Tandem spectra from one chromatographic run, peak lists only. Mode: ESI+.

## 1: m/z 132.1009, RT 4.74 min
86.095;61.0 / 87.102;11.9 / 87.885;9.0 / 92.941;15.3 / 116.891;8.4 / 132.101;100.0

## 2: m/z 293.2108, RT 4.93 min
95.086;33.7 / 99.077;53.0 / 109.065;56.0 / 113.057;54.9 / 121.100;51.5 / 123.082;41.1 / 137.097;79.7 / 138.097;33.2 / 139.108;41.1 / 143.106;34.6 / 149.098;33.2 / 151.112;51.5 / 165.090;43.1 / 177.125;57.4 / 177.160;51.0 / 178.087;41.6 / 181.119;51.5 / 221.137;46.0 / 259.207;38.6 / 275.164;35.6 / 275.202;55.5 / 293.214;100.0

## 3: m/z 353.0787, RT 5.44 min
103.074;59.7 / 106.042;19.8 / 121.071;14.0 / 125.094;15.8 / 129.060;16.0 / 147.113;14.8 / 149.062;14.3 / 155.109;14.0 / 171.080;14.8 / 175.132;26.8 / 197.154;15.5 / 205.124;14.8 / 233.195;15.3 / 235.170;14.5 / 238.108;16.3 / 248.163;15.5 / 251.134;15.3 / 256.152;14.0 / 293.214;18.8 / 313.250;14.3 / 351.218;26.6 / 353.083;100.0

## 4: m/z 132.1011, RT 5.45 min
86.096;100.0 / 132.100;97.1

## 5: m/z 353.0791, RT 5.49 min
93.067;36.4 / 99.040;18.5 / 109.060;18.5 / 113.099;25.9 / 125.056;18.5 / 125.103;20.1 / 152.098;22.7 / 165.124;21.7 / 167.104;43.8 / 179.112;18.2 / 197.939;20.1 / 207.147;19.8 / 239.164;19.5 / 263.166;20.8 / 263.205;20.1 / 292.186;21.7 / 317.215;18.8 / 319.223;28.1 / 321.247;18.5 / 337.241;23.3 / 351.216;24.9 / 353.077;100.0

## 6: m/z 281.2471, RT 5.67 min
91.051;36.6 / 97.063;53.4 / 97.099;71.9 / 99.043;34.8 / 101.060;49.3 / 111.114;55.2 / 113.093;48.0 / 121.099;81.9 / 123.117;41.6 / 125.133;44.8 / 142.844;34.8 / 143.105;34.8 / 162.133;40.3 / 163.146;42.1 / 165.126;56.5 / 171.134;56.1 / 179.137;39.4 / 221.149;36.2 / 221.225;48.4 / 245.228;74.2 / 263.235;54.3 / 281.249;100.0

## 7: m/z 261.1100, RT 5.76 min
86.096;8.3 / 99.079;6.8 / 109.101;7.2 / 124.120;5.9 / 125.094;7.9 / 147.076;5.8 / 151.112;6.4 / 163.112;5.8 / 183.174;7.1 / 190.167;6.8 / 207.141;6.1 / 208.141;6.0 / 216.024;7.4 / 222.054;6.5 / 225.149;7.1 / 227.165;6.0 / 227.196;6.2 / 240.753;7.1 / 245.228;6.5 / 249.050;6.4 / 259.281;11.9 / 261.110;100.0

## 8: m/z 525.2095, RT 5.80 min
121.100;13.0 / 135.115;13.8 / 143.107;14.6 / 157.086;17.7 / 167.104;17.7 / 173.092;18.0 / 221.150;26.9 / 227.128;16.4 / 261.112;23.3 / 305.097;17.7 / 337.106;15.3 / 403.174;18.2 / 409.118;31.0 / 410.135;16.1 / 420.160;13.5 / 489.351;23.3 / 493.348;18.6 / 505.353;21.3 / 507.351;12.4 / 509.304;13.5 / 523.325;12.2 / 525.212;100.0

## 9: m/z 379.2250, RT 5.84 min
105.031;22.5 / 106.038;11.2 / 141.155;9.9 / 149.057;36.4 / 171.103;17.7 / 173.095;9.6 / 175.016;100.0 / 175.040;10.0 / 183.098;15.5 / 184.046;10.7 / 193.022;38.0 / 194.029;9.9 / 216.175;10.4 / 249.090;37.3 / 265.211;9.7 / 295.221;10.2 / 305.155;18.0 / 323.165;27.4 / 362.292;10.4 / 363.252;23.4 / 377.183;13.1 / 379.226;60.6

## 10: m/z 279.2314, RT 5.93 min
91.055;25.0 / 93.073;29.8 / 95.085;44.9 / 122.104;25.4 / 123.115;34.2 / 137.095;25.0 / 137.132;39.4 / 139.073;25.4 / 145.103;24.6 / 151.109;59.9 / 153.024;30.1 / 161.129;40.1 / 169.930;31.6 / 181.119;48.5 / 191.085;26.1 / 205.104;54.8 / 219.213;76.5 / 233.131;33.1 / 243.211;34.2 / 251.071;60.7 / 260.163;33.1 / 279.234;100.0

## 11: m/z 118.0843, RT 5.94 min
94.557;35.3 / 99.168;42.3 / 118.085;100.0

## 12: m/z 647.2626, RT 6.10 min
139.076;3.2 / 149.059;15.6 / 177.109;4.7 / 191.101;5.0 / 205.122;4.9 / 223.134;8.4 / 227.124;3.5 / 228.133;4.3 / 297.237;4.2 / 315.124;6.4 / 316.124;4.0 / 333.152;5.7 / 337.106;100.0 / 338.109;12.8 / 365.136;8.8 / 397.234;3.5 / 421.268;3.6 / 421.352;3.2 / 435.292;3.3 / 455.304;3.2 / 613.414;3.9 / 645.383;5.1

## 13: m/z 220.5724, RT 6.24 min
97.087;21.9 / 105.033;100.0 / 106.034;20.7 / 115.050;23.2 / 160.986;26.2 / 162.060;32.5 / 163.075;95.8 / 164.077;25.7 / 165.157;23.6 / 167.140;31.6 / 175.002;8.4 / 179.003;58.6 / 179.033;24.5 / 185.132;20.3 / 197.014;35.9 / 200.056;31.2 / 205.132;8.0 / 209.065;83.1 / 209.123;27.4 / 214.990;8.4 / 215.026;16.0 / 216.017;19.0

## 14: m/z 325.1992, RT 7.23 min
81.068;6.8 / 97.101;6.4 / 109.097;8.4 / 111.112;6.2 / 120.899;6.1 / 121.100;6.5 / 123.112;7.0 / 133.068;6.7 / 135.116;8.3 / 143.104;6.3 / 147.146;6.4 / 163.148;6.4 / 189.154;6.9 / 193.161;7.5 / 245.224;10.4 / 250.225;6.9 / 277.133;6.1 / 281.292;7.0 / 305.009;5.8 / 309.218;6.3 / 323.250;7.8 / 325.199;100.0

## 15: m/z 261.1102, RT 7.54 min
74.950;6.5 / 85.987;21.9 / 105.074;5.6 / 109.103;6.4 / 119.878;6.0 / 123.119;4.8 / 127.072;6.6 / 135.114;6.4 / 143.065;6.6 / 149.093;5.0 / 181.124;4.9 / 183.171;7.0 / 189.132;5.3 / 215.107;5.8 / 218.147;6.0 / 219.082;5.8 / 227.162;5.6 / 232.074;5.3 / 233.089;7.1 / 243.227;4.8 / 244.251;5.7 / 261.109;100.0

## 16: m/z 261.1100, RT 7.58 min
111.114;9.8 / 116.981;11.0 / 118.078;11.2 / 135.073;7.0 / 137.060;12.2 / 137.097;7.6 / 151.996;10.1 / 156.173;7.2 / 172.986;10.3 / 177.165;9.1 / 179.147;12.7 / 195.053;11.8 / 201.129;7.7 / 214.152;5.7 / 219.067;9.4 / 219.108;10.6 / 221.043;6.9 / 230.737;10.8 / 243.116;8.9 / 245.131;6.3 / 259.250;6.7 / 261.111;100.0

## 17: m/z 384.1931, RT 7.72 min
95.089;12.7 / 107.086;12.3 / 111.081;7.9 / 118.098;8.7 / 121.098;13.0 / 127.077;14.0 / 128.075;7.9 / 133.120;10.2 / 141.084;7.7 / 145.084;9.6 / 145.103;7.8 / 159.078;8.8 / 221.093;7.9 / 235.127;8.1 / 237.216;7.9 / 239.237;13.1 / 312.226;8.7 / 323.288;8.3 / 327.293;8.1 / 365.298;13.2 / 382.366;11.5 / 384.194;100.0

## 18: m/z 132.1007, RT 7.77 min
86.095;84.5 / 91.057;4.5 / 100.009;13.7 / 115.962;14.9 / 132.101;100.0

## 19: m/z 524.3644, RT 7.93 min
95.082;8.6 / 111.115;9.1 / 133.088;9.1 / 139.108;10.5 / 149.057;9.6 / 173.132;11.3 / 177.091;8.9 / 180.117;8.7 / 180.915;8.9 / 211.091;11.3 / 243.112;8.7 / 265.163;9.2 / 312.307;10.8 / 327.201;13.7 / 339.293;22.4 / 483.353;10.8 / 509.399;17.5 / 510.405;16.6 / 521.342;24.7 / 522.353;26.4 / 522.438;10.0 / 524.366;100.0

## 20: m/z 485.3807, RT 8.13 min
99.042;9.7 / 105.067;5.1 / 113.054;4.9 / 119.143;4.4 / 129.053;4.5 / 132.083;4.4 / 132.102;4.6 / 151.112;4.6 / 155.178;4.1 / 162.095;4.6 / 168.074;4.1 / 168.105;4.4 / 181.121;4.5 / 193.117;4.2 / 197.132;4.8 / 209.118;4.8 / 327.282;4.3 / 465.317;4.2 / 465.386;5.0 / 468.461;4.2 / 483.344;10.2 / 485.381;100.0

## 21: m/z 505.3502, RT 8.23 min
95.084;4.8 / 96.087;5.0 / 137.139;5.8 / 139.113;5.6 / 167.102;4.9 / 173.154;6.6 / 193.122;5.3 / 205.084;5.5 / 215.174;4.9 / 218.147;4.8 / 249.112;5.6 / 283.265;10.6 / 310.283;5.5 / 343.307;5.6 / 450.380;5.1 / 467.372;5.5 / 469.249;5.1 / 485.325;6.0 / 490.412;6.2 / 502.354;5.1 / 503.317;4.9 / 505.351;100.0

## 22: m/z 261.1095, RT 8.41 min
95.084;3.5 / 110.069;4.8 / 110.119;5.0 / 119.120;3.4 / 133.097;4.1 / 143.122;2.9 / 184.099;2.8 / 205.833;3.5 / 224.207;3.9 / 227.158;5.5 / 227.166;5.5 / 243.159;3.2 / 244.158;5.0 / 245.063;2.5 / 261.110;100.0

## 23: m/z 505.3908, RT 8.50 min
89.057;46.1 / 113.131;26.7 / 133.085;100.0 / 177.112;36.7 / 199.124;18.7 / 221.138;22.2 / 232.129;25.2 / 254.144;27.1 / 265.163;28.0 / 320.184;22.2 / 362.222;25.4 / 362.730;20.5 / 370.732;25.9 / 371.234;20.7 / 385.361;16.8 / 488.372;27.1 / 496.877;48.9 / 497.381;53.7 / 497.877;17.7 / 499.354;63.4 / 499.861;30.8 / 503.283;19.6

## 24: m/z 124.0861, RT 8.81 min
87.011;3.1 / 107.057;3.4 / 124.086;100.0

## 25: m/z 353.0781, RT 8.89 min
96.087;26.2 / 117.063;16.7 / 151.100;17.1 / 175.131;23.2 / 185.086;22.1 / 193.194;20.5 / 203.127;25.1 / 208.824;17.1 / 237.188;25.1 / 256.259;22.1 / 305.060;17.9 / 307.265;20.9 / 310.262;18.6 / 331.301;22.1 / 333.163;16.7 / 334.307;17.5 / 335.183;16.7 / 336.174;17.1 / 350.300;16.3 / 351.141;19.0 / 351.214;100.0 / 353.073;22.8

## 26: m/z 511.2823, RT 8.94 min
93.070;7.5 / 99.042;7.4 / 101.059;7.4 / 113.062;4.2 / 113.145;4.2 / 123.112;4.2 / 129.051;11.5 / 142.938;100.0 / 154.832;4.8 / 160.950;7.6 / 175.109;6.4 / 178.166;4.4 / 193.122;21.1 / 211.131;67.5 / 211.165;5.6 / 212.136;14.0 / 283.291;4.3 / 300.260;4.3 / 504.276;4.2 / 509.374;5.4 / 509.418;4.5 / 511.281;26.6

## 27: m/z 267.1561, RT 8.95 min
139.115;15.2 / 147.083;12.0 / 149.129;13.0 / 157.098;10.2 / 159.063;10.0 / 164.116;11.6 / 165.083;10.2 / 172.810;14.6 / 173.132;12.7 / 195.116;14.8 / 209.123;8.4 / 212.775;10.9 / 221.217;8.9 / 247.292;13.2 / 249.142;34.1 / 249.200;11.8 / 251.206;13.0 / 252.187;10.7 / 258.239;11.4 / 261.071;8.9 / 265.140;10.9 / 267.157;100.0

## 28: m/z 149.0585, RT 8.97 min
105.031;35.7 / 105.047;6.2 / 106.036;31.7 / 107.049;11.5 / 116.874;28.0 / 149.058;100.0

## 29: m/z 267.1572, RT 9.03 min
92.082;9.3 / 101.060;12.4 / 109.068;16.1 / 133.109;17.7 / 134.092;7.0 / 135.098;17.0 / 161.093;10.0 / 167.110;12.4 / 169.086;7.9 / 177.968;10.9 / 179.115;8.6 / 182.975;10.6 / 187.150;15.8 / 191.103;12.0 / 197.099;12.0 / 209.115;7.5 / 220.987;12.9 / 232.177;10.9 / 249.147;14.7 / 250.143;8.6 / 251.181;12.4 / 267.158;100.0

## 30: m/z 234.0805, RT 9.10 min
87.976;54.6 / 105.004;97.7 / 150.026;100.0 / 159.100;44.2 / 162.090;50.0 / 163.109;59.3 / 167.040;66.3 / 173.127;73.3 / 174.089;55.8 / 186.047;46.5 / 204.012;7.0 / 204.984;38.4 / 215.139;55.8 / 216.158;82.5

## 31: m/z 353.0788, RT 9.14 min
80.948;18.8 / 135.119;16.9 / 175.136;19.2 / 207.262;32.7 / 209.155;23.3 / 216.930;15.8 / 223.143;21.1 / 230.136;20.3 / 234.122;24.4 / 243.134;18.4 / 249.106;15.4 / 249.188;21.4 / 284.152;16.2 / 286.079;18.0 / 295.102;21.1 / 305.748;22.2 / 326.018;19.9 / 333.205;19.5 / 334.318;16.5 / 351.173;56.0 / 351.211;100.0 / 353.075;61.7

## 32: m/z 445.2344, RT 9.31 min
132.102;16.8 / 149.029;17.3 / 149.079;16.0 / 151.913;16.0 / 167.033;13.5 / 179.070;21.3 / 200.862;15.5 / 204.183;15.0 / 237.102;20.6 / 243.935;12.8 / 259.029;14.3 / 279.189;14.3 / 287.096;12.8 / 293.201;15.0 / 337.099;13.8 / 389.185;17.3 / 409.191;13.3 / 427.309;16.0 / 443.265;14.8 / 443.334;72.9 / 443.382;15.0 / 445.236;100.0

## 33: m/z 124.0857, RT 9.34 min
83.059;2.0 / 84.040;1.9 / 88.864;1.4 / 97.071;1.7 / 107.055;2.3 / 112.907;3.4 / 114.937;3.1 / 119.044;0.9 / 124.086;100.0

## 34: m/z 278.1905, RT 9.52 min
91.052;10.3 / 105.068;17.0 / 117.074;10.4 / 155.081;11.6 / 156.096;10.4 / 163.054;12.7 / 179.085;11.4 / 189.113;12.5 / 191.084;17.0 / 192.087;10.8 / 193.095;11.6 / 201.054;15.1 / 203.082;9.9 / 203.150;13.4 / 204.120;10.6 / 204.848;10.6 / 218.108;23.9 / 223.149;10.3 / 229.097;10.6 / 233.133;25.2 / 234.135;14.9 / 278.192;100.0

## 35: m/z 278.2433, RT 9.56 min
91.069;8.4 / 105.088;8.3 / 117.094;7.2 / 118.092;7.0 / 153.896;7.1 / 155.115;7.2 / 178.117;10.2 / 179.118;7.2 / 191.122;9.6 / 197.192;10.3 / 202.128;9.1 / 203.118;7.6 / 204.130;7.5 / 217.151;8.6 / 218.150;18.3 / 222.183;8.0 / 230.205;9.0 / 233.176;21.4 / 233.207;7.0 / 260.213;6.7 / 263.178;8.3 / 278.244;100.0

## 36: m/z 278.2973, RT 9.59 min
92.091;8.3 / 95.122;9.9 / 105.108;8.3 / 117.114;9.7 / 126.145;6.9 / 140.962;8.6 / 155.150;7.5 / 156.168;8.9 / 163.897;8.7 / 191.155;31.5 / 202.164;8.3 / 205.182;20.5 / 206.178;7.7 / 207.201;9.2 / 218.194;9.5 / 219.189;6.9 / 221.204;9.5 / 233.221;27.5 / 234.224;8.3 / 235.232;8.7 / 275.124;8.6 / 278.296;100.0

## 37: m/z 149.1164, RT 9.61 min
80.980;40.6 / 105.071;55.0 / 110.124;25.8 / 117.011;16.2 / 122.107;18.8 / 131.112;12.2 / 149.118;100.0

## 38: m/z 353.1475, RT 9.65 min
93.087;19.8 / 125.127;24.2 / 134.974;18.9 / 148.022;16.4 / 157.161;21.7 / 173.009;16.4 / 206.158;16.0 / 216.964;24.2 / 223.162;17.9 / 225.151;19.2 / 226.994;16.4 / 255.228;16.4 / 269.192;17.0 / 269.228;19.5 / 283.206;16.7 / 333.264;15.7 / 334.270;19.5 / 344.392;17.3 / 346.376;17.6 / 351.244;21.4 / 351.281;100.0 / 353.146;48.1

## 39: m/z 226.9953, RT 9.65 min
90.994;47.3 / 105.061;23.2 / 109.120;29.0 / 123.105;21.9 / 124.934;9.4 / 128.100;21.4 / 145.983;24.5 / 149.085;17.9 / 155.025;11.2 / 158.993;100.0 / 159.021;24.5 / 159.121;11.6 / 161.000;24.1 / 191.178;23.2 / 204.032;20.5 / 209.195;21.9 / 211.136;24.5 / 226.992;23.2

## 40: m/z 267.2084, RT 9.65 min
93.095;13.9 / 107.105;15.8 / 107.119;3.6 / 135.142;20.2 / 151.139;9.3 / 206.130;8.5 / 209.125;12.8 / 209.158;15.8 / 209.185;16.7 / 214.121;15.3 / 221.997;16.9 / 222.166;14.2 / 225.160;12.0 / 233.165;10.9 / 242.800;1.6 / 249.154;15.6 / 249.194;28.4 / 250.200;12.0 / 263.169;1.6 / 267.208;100.0

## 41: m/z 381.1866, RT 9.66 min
98.934;54.9 / 121.005;100.0 / 153.088;60.6 / 175.133;67.6 / 184.965;70.4 / 191.148;87.3 / 198.896;56.3 / 211.080;57.7 / 213.961;88.7 / 254.191;71.8 / 255.286;64.8 / 261.147;73.3 / 278.127;56.3 / 311.308;78.9 / 327.278;57.7 / 331.210;77.5 / 333.028;78.9 / 338.176;71.8 / 362.351;80.3 / 363.380;57.7 / 379.233;88.7 / 379.269;57.7

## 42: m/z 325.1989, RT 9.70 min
88.051;10.5 / 90.971;15.0 / 117.089;10.7 / 127.110;14.1 / 151.110;12.8 / 158.966;17.1 / 190.032;17.8 / 190.899;12.1 / 191.067;12.5 / 200.867;10.2 / 202.162;9.3 / 216.091;10.9 / 260.105;10.5 / 269.141;13.9 / 273.189;9.3 / 279.092;9.3 / 305.154;13.7 / 306.225;11.6 / 323.141;10.0 / 323.185;21.0 / 323.264;13.7 / 325.198;100.0

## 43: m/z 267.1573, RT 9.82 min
121.061;7.7 / 140.971;2.7 / 181.131;9.4 / 197.979;5.2 / 207.133;5.8 / 209.109;7.8 / 222.078;3.3 / 225.092;6.0 / 229.910;8.1 / 231.142;7.4 / 241.145;6.5 / 241.810;6.1 / 249.149;10.9 / 267.158;100.0

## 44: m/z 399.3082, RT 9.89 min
86.092;14.4 / 107.964;10.1 / 110.071;12.3 / 156.133;11.6 / 156.991;9.7 / 165.085;12.9 / 196.858;9.7 / 201.070;11.6 / 203.096;14.0 / 205.078;8.6 / 206.887;11.2 / 230.939;10.8 / 260.956;9.7 / 264.849;14.0 / 272.972;11.8 / 316.173;8.6 / 337.104;8.0 / 355.210;8.6 / 367.201;10.5 / 397.283;8.8 / 397.374;13.3 / 399.308;100.0

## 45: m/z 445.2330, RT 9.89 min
84.090;15.3 / 96.919;18.1 / 101.074;16.6 / 141.158;16.6 / 176.063;14.0 / 181.129;16.6 / 191.067;16.1 / 233.080;14.8 / 233.104;12.5 / 242.921;23.5 / 259.031;24.5 / 281.148;22.2 / 302.960;16.3 / 307.140;12.2 / 315.099;28.3 / 389.171;17.9 / 401.235;14.0 / 409.850;13.8 / 439.341;14.8 / 443.333;82.1 / 443.391;16.8 / 445.235;100.0

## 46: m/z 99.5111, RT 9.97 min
74.935;9.7 / 84.945;16.9 / 88.003;78.4 / 89.001;26.2 / 97.009;100.0 / 97.953;15.3 / 98.000;15.3

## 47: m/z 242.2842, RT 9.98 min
79.990;8.6 / 85.099;7.0 / 90.975;8.5 / 101.058;5.5 / 105.029;6.7 / 107.080;5.6 / 113.963;9.5 / 155.969;6.7 / 159.967;6.0 / 163.115;6.1 / 165.014;9.0 / 177.977;8.3 / 181.191;6.8 / 187.104;6.6 / 196.006;7.8 / 197.970;8.1 / 200.121;6.7 / 201.076;7.5 / 201.993;6.8 / 207.130;7.5 / 226.936;9.3 / 242.285;100.0

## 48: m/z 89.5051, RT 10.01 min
76.996;3.2 / 77.997;9.3 / 79.017;9.4 / 82.992;2.3 / 86.001;3.0 / 86.898;2.2 / 86.948;2.8 / 87.002;100.0 / 88.002;4.1

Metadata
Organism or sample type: Homo sapiens
Mass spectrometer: maXis
Preparation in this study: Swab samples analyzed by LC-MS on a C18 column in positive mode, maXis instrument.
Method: C18 column, positive mode, maXis
Material: skin swab, head
Title: Surferbiome London
Repository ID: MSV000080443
